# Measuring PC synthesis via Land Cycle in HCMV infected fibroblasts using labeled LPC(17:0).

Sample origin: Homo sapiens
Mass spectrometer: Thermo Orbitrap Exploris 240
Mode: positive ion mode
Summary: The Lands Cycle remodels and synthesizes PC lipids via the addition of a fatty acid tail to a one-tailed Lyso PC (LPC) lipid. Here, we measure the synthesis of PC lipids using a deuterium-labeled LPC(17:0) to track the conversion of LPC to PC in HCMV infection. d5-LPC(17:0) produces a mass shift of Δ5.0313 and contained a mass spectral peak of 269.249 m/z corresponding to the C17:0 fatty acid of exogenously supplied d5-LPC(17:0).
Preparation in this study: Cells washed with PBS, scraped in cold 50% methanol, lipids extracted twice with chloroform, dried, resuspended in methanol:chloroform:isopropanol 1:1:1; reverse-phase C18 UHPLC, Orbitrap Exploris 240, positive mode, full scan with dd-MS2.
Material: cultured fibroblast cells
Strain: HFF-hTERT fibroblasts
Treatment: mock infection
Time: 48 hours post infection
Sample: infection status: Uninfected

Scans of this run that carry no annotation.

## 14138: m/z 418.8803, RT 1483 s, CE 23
263.9647 100
101.0965 95
392.4337 85
206.9561 84
348.0259 83
301.3467 81

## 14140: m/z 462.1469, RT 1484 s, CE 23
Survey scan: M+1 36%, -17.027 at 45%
235.2318 100
115.9977 91
135.1812 89
186.0565 87
75.0729 87
184.0514 82

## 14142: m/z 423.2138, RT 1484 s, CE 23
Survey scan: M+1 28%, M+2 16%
423.2139 100
72.1061 8
301.1835 7

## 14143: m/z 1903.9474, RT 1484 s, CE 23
1540.9250 100
1063.8062 93
1520.2478 86
657.5386 83
1200.7032 73
164.0106 72
847.5855 71
229.7763 69
329.1741 64
1084.8750 63
242.3485 60

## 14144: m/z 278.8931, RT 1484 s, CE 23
195.7728 100
156.9508 97
196.8518 84

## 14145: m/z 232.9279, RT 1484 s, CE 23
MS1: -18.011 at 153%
98.9924 100
88.9778 93
163.9869 90
146.1232 89

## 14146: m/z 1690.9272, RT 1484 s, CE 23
202.0887 100
481.3299 96
1203.8967 76
338.8606 69
173.8788 66
224.5668 65
866.9827 64
598.6088 64
600.3104 62
388.1231 62
169.7590 59
223.6938 57

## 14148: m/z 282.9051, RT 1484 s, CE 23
83.1084 100
83.1118 88
256.2401 88
90.9198 85

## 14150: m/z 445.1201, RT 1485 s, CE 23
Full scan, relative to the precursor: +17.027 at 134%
359.0278 100
90.2371 34
62.1282 33
181.4642 32
247.3277 31
149.4246 31
99.2948 31
54.9477 28
50.8828 28
60.3105 28

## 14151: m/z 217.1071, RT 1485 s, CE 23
217.1062 100
155.0706 28
120.8939 21
107.9559 17

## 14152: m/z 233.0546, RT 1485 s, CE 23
233.0543 100
56.9641 18
214.9183 17
172.9706 16
202.0667 16
64.9637 15
220.8059 15

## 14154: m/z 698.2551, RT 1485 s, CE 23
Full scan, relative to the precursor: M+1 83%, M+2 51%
369.1221 100
295.1037 98
239.0955 83
651.1968 44
77.9490 42
221.0845 42
222.8226 39
374.4200 33
579.4789 33
207.2162 33
299.0630 32
432.7620 31
357.2884 31
449.4426 31

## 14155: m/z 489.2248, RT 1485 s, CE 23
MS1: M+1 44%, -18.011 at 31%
489.2250 100
407.1658 7
69.0108 7
419.0001 7
249.9350 7
241.8302 7
238.0772 6
221.2419 6
173.2142 6
58.9183 5

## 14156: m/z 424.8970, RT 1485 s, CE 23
55.0262 100
52.9738 92
109.9806 91

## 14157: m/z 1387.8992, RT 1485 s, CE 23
335.1954 100
626.6950 85
203.8390 85
502.7151 83
901.6714 79
505.9159 78

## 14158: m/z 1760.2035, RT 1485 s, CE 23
1694.9598 100
404.7542 96
1297.0439 89
654.0540 87
783.6947 87
174.5647 82
807.5697 82

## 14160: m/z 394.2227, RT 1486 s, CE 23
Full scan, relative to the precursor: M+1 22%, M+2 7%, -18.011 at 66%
231.2672 100
322.3525 98
269.3228 96
154.8808 93
115.9003 87
215.1497 87

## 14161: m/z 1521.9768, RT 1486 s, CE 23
1521.9739 100
202.0656 25
439.2313 19
464.5729 17
210.6875 17
464.1951 17
641.4728 16
550.3154 15
288.7086 15
205.5476 15
160.9802 15

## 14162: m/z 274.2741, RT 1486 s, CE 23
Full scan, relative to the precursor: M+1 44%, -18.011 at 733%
274.2740 100
263.9867 10
105.0038 9
57.9420 9
201.1400 8
230.0305 8
60.9362 8
62.9323 8

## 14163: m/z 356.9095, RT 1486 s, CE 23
51.3644 100
86.4877 97
79.0669 82
86.3017 82
93.2131 77
69.5107 77
147.6635 74

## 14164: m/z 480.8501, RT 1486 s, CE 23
309.3813 100
92.5199 90
239.3988 89
323.5372 87
59.1069 85
74.2529 79
57.8137 78

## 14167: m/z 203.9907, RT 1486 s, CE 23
203.9904 100
167.0682 12
156.8487 11

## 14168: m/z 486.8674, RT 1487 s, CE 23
110.0616 100
170.6002 96
299.1000 94
146.2443 93
62.1788 93
72.7362 85
58.4938 85
57.4967 81
57.2054 81
74.1839 81
66.4466 80

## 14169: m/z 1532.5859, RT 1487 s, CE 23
749.9468 100
785.8472 84
790.2269 84
335.7249 80

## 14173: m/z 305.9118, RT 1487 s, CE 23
203.2353 100
160.0827 94
54.9559 92
53.9346 85

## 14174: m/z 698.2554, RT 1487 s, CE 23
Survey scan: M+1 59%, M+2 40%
202.0889 100
123.0997 54
318.7070 52
387.8847 50
503.7259 50
486.8539 49
269.0490 48
269.0677 48
384.1433 47

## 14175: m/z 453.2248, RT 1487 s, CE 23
453.2241 100
151.1084 34
390.3681 31
71.7015 31
59.4395 30
234.6606 30
119.2383 29
84.2049 28

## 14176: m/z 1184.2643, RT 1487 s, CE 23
880.6920 100
135.0550 98
1128.7596 96
309.9962 92
168.9832 90
359.9255 90
222.7553 83

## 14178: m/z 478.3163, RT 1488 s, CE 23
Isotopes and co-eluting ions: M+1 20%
128.5519 100
187.1406 92
77.5091 90
105.1886 85
65.0693 84
55.8883 84
149.6780 84
60.3876 83
86.8685 83
58.8018 82
84.6057 80
240.4504 75

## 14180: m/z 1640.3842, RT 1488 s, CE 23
182.8118 100
570.5035 98
494.1231 88
1230.2462 86
455.9248 80
353.2271 78
733.8511 78
1030.5779 76
463.6910 75
439.7528 74
455.9668 74
434.1419 71
189.0949 71
409.1196 70

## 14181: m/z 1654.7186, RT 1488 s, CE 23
902.3114 100
716.0441 93
222.7045 86
187.6742 82
479.4183 78
155.2603 77
256.2652 77

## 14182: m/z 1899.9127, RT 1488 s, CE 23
1624.3278 100
172.0237 96
483.7678 88
455.5391 84
626.2071 83
651.2413 76
268.1666 71

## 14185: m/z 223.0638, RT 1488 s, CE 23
223.0634 100
57.9262 12
53.8971 11
195.2135 11
167.8240 11
74.8997 11
64.9772 10
72.9674 10

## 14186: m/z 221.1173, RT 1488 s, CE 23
221.1172 100
90.9766 26
86.9288 5
54.0296 5

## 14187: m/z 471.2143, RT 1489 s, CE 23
471.2145 100
264.2489 27
359.2658 23
436.9258 22
370.8812 22
70.9932 20
63.0454 20

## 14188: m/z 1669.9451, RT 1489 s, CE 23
204.4142 100
1611.6274 97
179.3140 93

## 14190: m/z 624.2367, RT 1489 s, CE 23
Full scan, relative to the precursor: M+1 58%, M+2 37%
239.0949 100
548.9471 98
84.9233 95
364.0703 94

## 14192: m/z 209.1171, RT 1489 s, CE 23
209.1172 100
135.0804 68

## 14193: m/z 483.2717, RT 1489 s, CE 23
361.5340 100
106.5863 90
65.7369 87
53.3797 86
385.5210 85
144.9241 83
54.2324 82
86.8505 81
94.1920 79
282.4144 78
83.4530 78
81.0777 75
57.3845 72

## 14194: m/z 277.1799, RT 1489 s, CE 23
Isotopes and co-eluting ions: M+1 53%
277.1800 100
202.0659 13
182.0287 8
178.9199 7
55.9192 7
269.7898 7
252.0978 7
85.1224 6
189.2197 6
119.0777 6

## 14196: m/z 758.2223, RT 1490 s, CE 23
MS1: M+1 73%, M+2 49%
299.0618 100
503.1075 71
429.0886 68
415.0364 39
355.0701 38
359.0277 31
281.0505 22
221.0844 17
239.0954 16
167.0558 13
149.0452 12
295.1035 10
225.0433 9
341.0172 7
758.2207 7
563.0714 6
369.1235 5
313.1143 5
87.0886 4
545.1832 4
427.9966 4
80.9479 4

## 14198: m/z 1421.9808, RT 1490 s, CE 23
1421.9803 100
898.3459 24
213.8761 17
588.4257 17
898.2217 16
938.4605 16
361.2263 16
307.8081 16
162.1194 15
160.8222 14

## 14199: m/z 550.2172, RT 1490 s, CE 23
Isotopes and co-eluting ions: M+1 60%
302.9614 100
313.2209 95
221.8894 92
170.0060 89

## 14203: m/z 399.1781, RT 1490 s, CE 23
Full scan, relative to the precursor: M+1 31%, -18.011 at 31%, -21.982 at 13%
399.1778 100
97.9335 3
63.0772 2
56.9339 2
177.9743 2

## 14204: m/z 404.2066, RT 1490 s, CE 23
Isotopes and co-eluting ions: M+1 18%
350.8622 100
88.9781 85
70.9498 84
64.0044 84

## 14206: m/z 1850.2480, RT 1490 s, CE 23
202.0887 100
314.3724 78
508.1544 75
193.8892 73
316.8723 73
1365.2848 71
1112.1866 70
374.5862 69
307.0924 69
276.5026 64
173.2707 62
292.7898 61
180.9387 60
254.4088 60

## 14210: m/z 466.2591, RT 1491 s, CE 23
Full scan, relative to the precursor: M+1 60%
281.8515 100
195.1241 90
183.0259 88
89.1250 87
96.0627 86
51.0250 82

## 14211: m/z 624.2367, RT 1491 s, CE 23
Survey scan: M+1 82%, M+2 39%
535.4319 100
469.0002 99
83.8655 98
239.2797 98
160.9758 97
72.9129 94
216.8086 94
327.1619 91
74.9324 87

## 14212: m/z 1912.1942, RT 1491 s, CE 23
961.1035 100
1851.7770 90
569.0010 88
191.7127 72
271.7125 69
825.7822 69
408.6819 68
191.2640 67
180.2100 66
435.8093 65

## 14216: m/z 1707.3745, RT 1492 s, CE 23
649.5177 100
531.2560 98
1041.1232 93
1348.4913 92
415.0419 87
237.5184 81
307.6744 79
196.7489 78
1702.7457 76
345.8228 74

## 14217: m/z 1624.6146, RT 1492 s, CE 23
1448.1604 100
177.3035 94
246.0043 93
195.7276 92
330.2377 90
208.2562 84
244.1616 83
205.0547 83

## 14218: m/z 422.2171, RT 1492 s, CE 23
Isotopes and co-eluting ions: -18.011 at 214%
100.9770 100
284.9937 99
113.1134 87
316.2887 82

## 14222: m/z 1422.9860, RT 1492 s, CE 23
202.0887 100
845.6832 65
500.0983 57
345.8921 57
211.9072 55
600.3277 53
468.6760 52
179.1217 52

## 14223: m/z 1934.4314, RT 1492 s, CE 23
202.0887 100
1308.9689 67
1761.3734 63
1217.4613 58
423.5631 58
773.0481 58
1579.3295 54
284.2526 54
191.9216 54
326.9990 53
154.5137 52
234.9913 50
161.9040 47
205.7390 47

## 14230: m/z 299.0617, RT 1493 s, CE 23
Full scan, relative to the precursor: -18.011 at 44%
299.0624 100
84.1130 49
291.9991 49
285.2062 48
225.1290 45
246.8214 43

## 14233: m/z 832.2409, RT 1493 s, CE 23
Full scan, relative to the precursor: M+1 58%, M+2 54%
355.0694 100
299.0610 39
281.0516 20
429.0885 17
503.1063 14
415.0353 12
221.0844 12
107.9672 10
239.0957 10
196.7836 8
228.2870 8
98.1290 8

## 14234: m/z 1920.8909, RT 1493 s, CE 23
264.4718 100
924.1725 93
186.0324 77

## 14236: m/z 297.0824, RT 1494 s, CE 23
213.0022 100
223.1690 96
217.2426 95
152.8282 92
178.0045 88
142.1337 86

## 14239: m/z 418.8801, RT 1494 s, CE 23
90.9765 100
277.0416 90
70.9218 88
234.2033 76
78.9729 74
275.1545 72

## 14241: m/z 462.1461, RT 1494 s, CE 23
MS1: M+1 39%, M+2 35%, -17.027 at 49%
60.2345 100
113.2725 100
59.6036 98
126.5171 95
72.6049 95
59.8130 92

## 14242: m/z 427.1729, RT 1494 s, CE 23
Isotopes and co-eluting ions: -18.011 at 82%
427.1725 100
90.9676 19
52.9341 19
218.7560 18

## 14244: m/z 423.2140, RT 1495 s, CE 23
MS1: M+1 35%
423.2139 100
104.8729 8
262.1778 8
205.7943 8
284.2805 8
131.0578 8
298.7040 8
404.1906 8
402.1585 7
378.8339 7
261.2888 7

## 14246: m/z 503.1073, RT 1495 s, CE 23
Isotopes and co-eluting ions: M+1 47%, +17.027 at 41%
415.0369 100
299.0616 96
167.0554 71
149.0449 67
281.0514 56
359.0296 37
317.3152 29
83.8804 28
357.2463 26
208.8441 25
84.0896 24
350.9794 22
